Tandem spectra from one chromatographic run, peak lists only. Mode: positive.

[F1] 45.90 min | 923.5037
mass	Intensity
227.201	10
280.973	12
298.994	100
321.210	10
339.290	51
343.195	66
369.211	10
399.222	10
457.203	10
475.214	10
479.187	9
625.520	22
779.455	7
923.498	33

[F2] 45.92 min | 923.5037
mass	Intensity
299.005	48
343.282	18
369.309	5
457.298	6
479.239	10
545.322	5
567.258	7
585.303	6
619.498	7
625.666	5
641.307	6
663.583	100
681.620	13
905.667	6

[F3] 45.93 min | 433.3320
mass	Intensity
95.086	2
97.101	2
98.984	100
109.102	3
111.117	1
118.123	2
123.117	3
149.023	3
149.060	4
151.149	1
208.953	11
210.950	14
212.946	2
316.350	1

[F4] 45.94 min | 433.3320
mass	Intensity
85.107	23
127.094	47
141.104	63
149.015	37
275.138	96
289.111	100
293.159	21
307.243	20
318.967	15
320.932	89
322.953	84
375.407	16
415.373	64
416.382	20

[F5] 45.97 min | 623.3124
mass	Intensity
249.278	3
267.253	39
311.223	1
313.368	2
322.028	22
511.292	4
535.517	2
549.566	2
563.483	2
565.537	2
567.495	25
603.957	2
604.747	5
606.190	100

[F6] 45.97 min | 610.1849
mass	Intensity
149.045	15
167.056	6
184.074	7
221.085	25
239.095	17
266.999	3
281.052	11
285.010	29
299.062	22
344.977	4
355.071	100
400.985	10
415.037	10
418.996	8

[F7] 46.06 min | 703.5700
mass	Intensity
184.057	100
185.033	33
186.008	11
643.658	3
644.618	2
645.611	1
668.340	2
684.839	3
685.782	20
686.656	1

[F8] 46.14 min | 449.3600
mass	Intensity
85.095	20
99.097	20
141.096	77
142.143	66
143.135	17
149.079	5
289.164	50
290.233	100
291.181	96
307.253	9
308.220	22
309.220	24
391.465	14
413.391	6

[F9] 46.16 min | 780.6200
mass	Intensity
125.000	1
184.074	42
185.077	7
186.078	3
227.201	98
255.232	100

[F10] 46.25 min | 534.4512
mass	Intensity
296.197	5
445.393	6
446.544	7
447.479	18
461.512	17
472.564	8
474.500	11
476.446	19
477.388	6
479.299	24
504.710	11
516.507	100
517.419	35
525.499	10

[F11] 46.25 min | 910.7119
mass	Intensity
203.053	3
265.010	4
283.019	100
284.022	41
285.024	49
286.028	8
339.291	5
340.293	5
626.530	4
627.525	4
628.524	9
648.509	6
649.505	5
650.510	12

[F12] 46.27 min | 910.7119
mass	Intensity
282.965	19
284.011	6
284.949	11
286.028	4
626.519	5
627.545	4
628.705	8
647.590	7
648.650	53
649.585	48
650.628	100
651.743	11
893.142	5
893.819	5

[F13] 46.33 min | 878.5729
mass	Intensity
286.989	58
601.590	20
614.696	17
700.196	18
728.736	20
738.766	26
791.669	100
792.801	20
814.921	22
818.796	22
834.720	18
843.739	18
860.806	53
861.755	77

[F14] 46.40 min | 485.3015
mass	Intensity
149.052	6
311.099	6
397.141	6
411.371	7
425.366	19
427.360	11
439.426	7
443.486	9
449.331	13
450.363	26
466.459	36
467.422	100
468.459	31
477.010	16

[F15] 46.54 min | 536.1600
mass	Intensity
149.045	50
167.056	16
221.085	10
223.064	10
225.043	4
239.095	6
281.052	55
299.062	100
326.966	4
341.018	7
344.977	21
355.070	2
359.029	14
415.037	44

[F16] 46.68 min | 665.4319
mass	Intensity
146.982	21
149.060	6
184.074	7
191.106	3
479.234	7
497.241	14
501.485	5
535.298	20
540.475	16
541.478	100
553.306	14
591.360	30
609.354	4
647.422	38

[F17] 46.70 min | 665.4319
mass	Intensity
540.677	6
541.583	10
553.510	3
591.580	12
609.457	37
610.285	1
647.554	100
648.469	3

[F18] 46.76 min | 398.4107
mass	Intensity
97.101	5
100.075	3
109.101	2
111.117	3
123.118	2
166.076	2
213.055	4
214.215	2
312.365	5
338.378	41
356.389	100
368.389	17
371.067	3
380.389	74

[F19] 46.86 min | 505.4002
mass	Intensity
165.182	6
281.000	6
285.297	13
343.265	9
416.367	11
417.365	10
437.347	10
445.436	26
447.340	9
449.469	6
485.668	7
487.580	100
488.447	14
496.991	14

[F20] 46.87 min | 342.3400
mass	Intensity
282.316	100

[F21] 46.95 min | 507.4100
mass	Intensity
225.140	5
253.208	5
351.414	3
377.374	3
409.400	5
435.309	3
447.380	9
448.534	13
449.431	4
451.485	5
471.504	10
475.522	5
489.493	100
490.382	12

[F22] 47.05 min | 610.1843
mass	Intensity
149.045	44
167.056	15
221.084	53
225.043	7
239.095	32
266.999	11
281.052	27
285.010	100
299.062	49
344.977	15
355.070	97
400.985	26
415.037	8
418.996	18

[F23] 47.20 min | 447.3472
mass	Intensity
85.079	11
99.107	11
141.124	58
148.980	5
289.176	100
290.091	1
307.193	21
429.476	1
431.199	1

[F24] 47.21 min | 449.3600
mass	Intensity
85.095	18
86.107	7
99.108	12
141.114	69
142.150	48
288.340	7
289.316	42
290.228	89
291.189	100
307.367	8
308.357	20
309.238	22
389.446	7
431.460	66

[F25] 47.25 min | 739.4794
mass	Intensity
184.060	25
185.125	2
227.212	2
256.292	2
503.430	3
556.544	7
598.524	3
608.699	5
615.679	2
679.484	4
680.576	100
681.688	2
721.507	8
722.648	3

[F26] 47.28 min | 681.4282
mass	Intensity
184.074	37
185.077	15
186.078	10
457.179	10
481.214	13
495.269	10
513.241	100
535.297	19
537.276	29
569.303	81
591.360	23
593.340	15
625.365	23
647.423	16

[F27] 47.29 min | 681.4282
mass	Intensity
569.409	14
591.486	3
607.618	1
625.478	100
626.797	1
647.565	11
663.673	2

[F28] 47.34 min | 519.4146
mass	Intensity
151.133	4
418.456	5
419.351	5
445.511	7
446.678	4
459.447	7
461.423	14
463.303	28
474.519	51
475.459	5
483.582	10
501.478	100
502.547	10
503.295	7

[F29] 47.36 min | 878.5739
mass	Intensity
612.697	37
623.638	29
695.653	11
728.655	36
777.836	10
791.557	100
792.743	23
793.794	24
818.693	14
819.653	39
820.717	13
846.849	15
860.752	37
861.791	26

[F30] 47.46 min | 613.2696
mass	Intensity
221.219	1
239.216	30
327.353	7
339.985	19
355.152	3
356.121	7
357.101	9
358.127	8
553.606	1
580.381	1
594.362	3
596.183	100

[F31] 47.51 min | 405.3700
mass	Intensity
167.197	3
251.261	1
293.263	100
294.209	8
317.347	1
347.331	2
348.337	1
349.416	1
369.416	2
377.358	2
387.392	17
388.336	3

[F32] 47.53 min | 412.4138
mass	Intensity
123.109	2
167.176	3
301.144	9
338.318	7
352.436	3
353.249	1
354.252	1
359.417	4
366.441	2
377.408	24
380.403	2
384.449	1
394.400	100
395.342	24

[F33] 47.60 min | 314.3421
mass	Intensity
97.053	58
100.107	71
123.105	77
126.052	79
137.163	33
183.060	35
221.756	97
226.223	86
239.300	75
244.815	100
256.265	37
270.315	47
272.198	97
279.333	80

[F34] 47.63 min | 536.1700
mass	Intensity
149.045	56
167.056	16
221.084	10
223.064	9
225.043	5
239.095	7
281.051	57
299.062	100
326.966	5
341.018	7
344.977	28
355.070	3
359.029	15
415.037	29

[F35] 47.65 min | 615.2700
mass	Intensity
239.201	19
240.220	6
241.296	6
327.338	2
328.357	2
340.013	5
341.059	4
342.109	13
415.362	3
557.279	2
596.763	7
598.144	100
598.841	3
607.062	2

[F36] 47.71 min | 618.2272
mass	Intensity
108.948	4
121.135	3
262.776	4
279.125	4
283.260	6
293.721	3
373.408	3
386.870	4
435.833	4
520.581	4
618.228	100

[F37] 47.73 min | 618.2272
mass	Intensity
350.383	13
520.710	14
529.823	12
555.655	13
557.714	18
558.644	15
559.574	17
560.580	15
574.569	10
586.609	21
599.650	84
600.706	100
601.427	31
608.862	16

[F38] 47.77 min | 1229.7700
mass	Intensity
366.414	21
621.473	25
690.806	28
827.270	39
909.534	23
913.825	30
915.998	36
931.782	24
971.932	41
1141.724	54
1154.153	40
1195.943	29
1210.151	100
1211.933	75

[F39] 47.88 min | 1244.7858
mass	Intensity
353.219	44
523.599	38
606.579	49
672.701	42
915.789	64
952.818	75
953.812	52
998.860	39
1161.403	48
1163.212	42
1171.100	40
1178.890	38
1211.013	34
1226.960	100

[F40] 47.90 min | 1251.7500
mass	Intensity
226.069	2
388.122	5
389.126	3
723.564	1
724.561	1
730.240	1
731.240	1
884.609	13
885.612	36
886.614	53
1046.666	1
1047.665	7
1048.667	22
1251.747	100

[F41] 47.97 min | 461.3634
mass	Intensity
85.108	23
99.052	32
113.094	4
141.075	79
148.961	8
155.086	47
167.039	3
289.068	100
301.942	5
303.133	76
307.144	57
321.199	45
442.708	2
443.463	4

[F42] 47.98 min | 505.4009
mass	Intensity
207.194	5
337.341	7
365.375	6
407.408	7
431.298	11
445.679	8
448.725	7
449.490	17
460.422	6
469.331	15
473.511	13
487.464	100
488.427	5
497.060	26

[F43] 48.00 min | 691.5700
mass	Intensity
125.000	4
184.074	100
185.077	28
186.078	12

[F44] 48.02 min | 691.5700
mass	Intensity
183.998	100
185.031	34
186.109	15
567.514	6
633.635	1
635.605	1
672.855	2
673.716	22
674.725	2

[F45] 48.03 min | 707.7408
mass	Intensity
125.000	3
184.074	100
185.077	33
186.078	23
187.081	3
595.359	1
651.419	1

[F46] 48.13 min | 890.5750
mass	Intensity
267.265	4
623.612	21
624.594	100
625.759	2
630.525	2
705.727	2
803.628	8
805.594	3
818.551	8
831.614	2
832.648	2
858.643	66
872.795	10
873.655	2

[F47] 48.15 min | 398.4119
mass	Intensity
97.101	9
99.080	3
109.101	5
111.117	4
213.056	11
300.324	6
314.831	3
324.360	9
339.891	3
352.393	18
368.389	12
370.405	100
380.173	4
380.389	55

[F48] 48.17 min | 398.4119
mass	Intensity
199.108	5
299.156	38
314.313	6
338.337	6
339.298	4
341.382	4
352.418	6
354.406	6
363.360	8
366.344	4
368.384	13
370.416	81
380.411	100
381.327	25

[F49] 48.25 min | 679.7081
mass	Intensity
125.000	2
184.074	100
185.077	18
186.078	2
340.358	28
567.330	1

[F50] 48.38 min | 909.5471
mass	Intensity
282.978	45
283.868	2
627.607	25
649.583	100
650.656	2
667.639	5
849.482	1
891.756	2

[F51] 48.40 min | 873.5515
mass	Intensity
283.053	7
327.341	5
343.312	6
607.609	9
613.656	100
688.108	5
688.779	15
723.674	9
753.712	14
788.678	7
841.781	6
843.941	5
855.653	16
856.561	6

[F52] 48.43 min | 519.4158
mass	Intensity
151.125	6
235.152	5
281.084	3
431.421	5
445.408	5
459.381	7
461.509	10
463.312	6
475.512	5
483.542	6
487.573	27
501.478	100
502.355	13
503.225	5

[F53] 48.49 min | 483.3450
mass	Intensity
267.201	28
329.218	27
343.213	31
423.381	56
424.387	12
425.436	15
447.398	12
451.480	7
464.503	40
465.458	100
466.493	85
474.777	15
475.508	11

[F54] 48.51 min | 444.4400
mass	Intensity
97.037	10
99.133	7
111.091	7
113.134	8
115.031	100
125.146	7
127.159	6
133.172	7
141.139	8
169.082	7
358.442	7
409.365	11
426.394	25
427.287	31

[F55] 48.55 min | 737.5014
mass	Intensity
166.929	3
171.139	5
184.074	100
185.078	11
190.875	3
255.231	3
311.294	4
312.297	3
314.138	2
389.346	2
399.125	2
458.200	2
596.477	25
693.379	2

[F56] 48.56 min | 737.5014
mass	Intensity
184.048	11
185.056	2
311.297	5
595.596	12
596.547	100
597.663	2
605.675	2
639.675	2
661.597	2
677.610	4
678.636	8
679.670	4
719.593	9
720.601	6

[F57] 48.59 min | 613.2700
mass	Intensity
239.288	19
269.221	8
327.354	100
340.099	8
355.122	12
356.141	23
357.136	23
358.104	28
553.646	3
555.519	3
557.543	4
580.148	7
594.816	8
596.108	67

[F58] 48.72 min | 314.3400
mass	Intensity
254.245	1
272.161	1
296.353	35
297.221	2
314.338	100

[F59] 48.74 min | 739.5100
mass	Intensity
117.856	1
132.137	2
146.982	4
155.010	2
162.955	4
184.074	100
185.077	13
556.440	8
568.324	3
598.491	4
608.670	12
624.391	4
669.762	2
680.437	11

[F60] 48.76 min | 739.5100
mass	Intensity
184.057	14
185.113	3
556.549	8
598.594	20
608.935	22
624.468	3
641.706	5
665.450	4
679.562	32
680.511	100
681.579	9
703.571	4
707.645	3
721.615	18

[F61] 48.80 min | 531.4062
mass	Intensity
111.076	5
122.934	2
125.116	2
167.158	4
185.208	3
273.172	41
291.203	32
345.235	100
346.138	2
363.298	1
419.319	1
475.291	5
512.526	3
513.471	59

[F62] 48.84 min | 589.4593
mass	Intensity
251.297	12
265.270	10
339.325	12
419.410	8
477.513	6
501.351	10
515.601	12
529.552	26
531.430	49
543.673	6
553.542	7
570.580	7
571.573	100
572.583	11

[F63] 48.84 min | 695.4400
mass	Intensity
184.073	42
185.077	12
193.159	11
221.154	56
227.201	10
228.204	10
255.232	10
256.235	10
307.110	21
363.172	100
419.235	26
499.261	10
527.256	19
583.319	11

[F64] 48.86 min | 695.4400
mass	Intensity
184.071	3
363.176	8
419.242	26
475.347	30
565.349	3
570.546	3
571.647	4
583.373	10
611.510	3
621.432	6
639.449	100
647.517	83
661.514	3
677.566	10

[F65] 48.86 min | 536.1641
mass	Intensity
149.045	54
167.056	17
221.084	10
223.064	10
225.043	4
239.095	7
281.051	56
299.062	100
326.965	5
341.018	8
344.977	24
359.029	16
415.037	40
479.236	6

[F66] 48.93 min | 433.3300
mass	Intensity
95.086	2
98.984	100
109.101	3
121.102	2
123.117	4
137.133	3
149.024	7
149.060	4
208.953	24
210.950	27
212.947	4
320.920	5
322.916	4
415.396	2

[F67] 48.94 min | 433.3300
mass	Intensity
127.051	42
141.091	43
148.999	19
208.955	11
211.038	11
275.142	72
289.136	67
293.195	27
307.280	21
320.949	100
322.903	70
375.432	11
415.408	70
416.328	18

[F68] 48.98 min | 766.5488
mass	Intensity
183.999	71
581.646	6
583.574	10
624.963	7
625.606	100
679.542	23
690.549	7
707.033	17
707.642	97
708.697	14
723.607	7
730.780	6
748.501	35
749.650	80

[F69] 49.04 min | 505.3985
mass	Intensity
221.164	6
281.085	8
337.195	8
342.015	7
415.451	5
435.511	7
445.147	9
447.526	7
449.359	6
469.544	6
477.544	8
487.569	100
488.540	7
497.087	9

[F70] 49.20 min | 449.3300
mass	Intensity
141.124	29
165.145	8
289.236	16
290.161	45
291.197	47
308.218	16
309.284	21
333.394	6
351.375	7
391.445	28
430.894	9
431.502	100
432.484	11
433.308	12

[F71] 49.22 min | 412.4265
mass	Intensity
282.263	4
301.313	19
313.299	2
338.419	22
339.369	3
353.399	3
355.350	3
359.444	4
368.393	4
376.404	6
382.460	4
393.391	3
394.464	100
395.385	27

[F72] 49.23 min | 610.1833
mass	Intensity
149.045	15
167.056	5
221.085	26
225.043	3
239.095	16
266.999	3
281.052	12
285.010	28
299.062	22
344.977	5
355.071	100
400.986	10
415.038	9
418.996	8

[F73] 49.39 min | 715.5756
mass	Intensity
184.079	100
531.608	2
532.526	3
574.589	1
655.547	18
656.578	19
657.576	2
669.627	1
697.677	18
698.558	2

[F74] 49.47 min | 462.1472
mass	Intensity
109.101	6
121.912	4
149.045	17
150.044	7
167.056	10
333.260	5
341.018	19
342.018	43
355.369	4
359.030	36
360.029	100
364.861	5
405.710	5
430.090	26

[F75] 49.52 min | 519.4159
mass	Intensity
279.164	4
355.388	4
425.378	4
431.391	6
432.499	8
445.428	3
459.451	4
461.493	12
463.470	9
473.652	4
483.653	6
487.531	21
501.508	100
502.546	11

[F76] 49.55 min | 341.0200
mass	Intensity
91.058	1
310.970	1
324.987	19
326.966	1
341.018	100

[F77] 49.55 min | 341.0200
mass	Intensity
139.033	2
169.086	1
209.127	2
211.158	1
245.195	1
251.123	1
253.202	1
283.209	3
285.330	6
305.294	2
322.389	4
323.315	10
325.035	100
326.071	4

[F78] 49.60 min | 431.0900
mass	Intensity
98.984	9
149.045	25
151.042	8
167.056	8
169.052	3
201.128	3
225.043	3
341.018	9
342.019	7
343.016	45
359.029	18
360.030	15
361.027	100
431.087	18

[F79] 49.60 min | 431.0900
mass	Intensity
319.031	2
321.006	2
341.092	16
342.077	17
343.043	100
361.010	4

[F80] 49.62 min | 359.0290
mass	Intensity
116.053	100
130.051	16
134.072	18
149.130	20
185.232	16
190.023	17
229.971	38
283.141	18
341.008	34

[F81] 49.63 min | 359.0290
mass	Intensity
149.132	13
191.198	9
211.206	8
219.213	13
247.173	9
249.239	10
271.273	12
287.134	18
296.343	12
300.233	10
303.167	27
327.234	8
341.363	100
342.259	34

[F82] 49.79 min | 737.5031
mass	Intensity
123.042	6
146.982	25
184.074	74
185.076	13
324.972	8
434.186	6
514.495	5
530.656	6
549.309	20
554.491	100
579.935	5
605.372	8
639.440	12
671.082	5

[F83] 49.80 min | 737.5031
mass	Intensity
184.057	4
185.013	3
551.670	4
552.537	37
554.773	4
596.667	13
639.572	17
661.717	3
677.950	5
678.646	100
679.562	53
719.067	4
719.740	12
720.783	4

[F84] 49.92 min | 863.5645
mass	Intensity
146.982	84
184.074	32
207.998	7
224.118	6
233.069	69
283.015	8
285.025	7
309.277	11
573.486	30
577.511	14
595.469	100
719.464	56
778.537	37
789.139	7

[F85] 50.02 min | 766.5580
mass	Intensity
184.036	16
375.372	5
579.695	8
580.745	4
581.750	6
624.787	4
625.636	100
679.516	89
707.645	13
708.774	4
723.444	5
731.641	4
748.801	17
749.659	39

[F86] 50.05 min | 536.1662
mass	Intensity
149.045	46
167.056	15
221.085	10
223.064	10
225.043	3
239.095	6
281.052	55
299.062	100
326.965	4
341.018	8
344.977	21
359.029	16
415.037	39
503.108	3

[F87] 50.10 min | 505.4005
mass	Intensity
281.130	8
417.182	12
429.468	8
433.170	7
445.452	8
447.508	8
449.549	8
469.566	7
473.542	15
475.443	6
487.551	100
488.438	17
489.204	6
497.031	9

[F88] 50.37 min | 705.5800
mass	Intensity
184.079	100
185.064	27
186.058	7
686.708	5
687.692	15

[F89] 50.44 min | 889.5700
mass	Intensity
269.284	2
341.321	3
342.403	4
343.314	5
344.371	4
603.622	4
627.634	23
628.645	29
629.632	100
630.333	4
757.843	3
758.703	9
857.687	39
871.700	11

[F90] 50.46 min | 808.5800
mass	Intensity
184.088	100
185.075	26
186.056	8
537.553	5
606.618	3
620.725	3
621.566	11
623.622	12
649.564	9
650.566	16
666.628	5
678.622	5
762.760	3
790.789	5

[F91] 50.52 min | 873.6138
mass	Intensity
235.107	1
267.188	2
279.294	1
601.501	2
606.709	4
607.588	100
633.433	7
688.845	1
756.665	21
801.718	6
815.791	1
841.689	96
842.817	1
855.971	2

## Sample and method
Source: Homo sapiens
Mass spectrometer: LTQ Orbitrap Velos
Sample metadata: treatment: icMERS-CoV infection; time: 12 h; method: lipidomics LC-MS/MS, HSST3 column, positive mode; material: primary lung fibroblasts
Study: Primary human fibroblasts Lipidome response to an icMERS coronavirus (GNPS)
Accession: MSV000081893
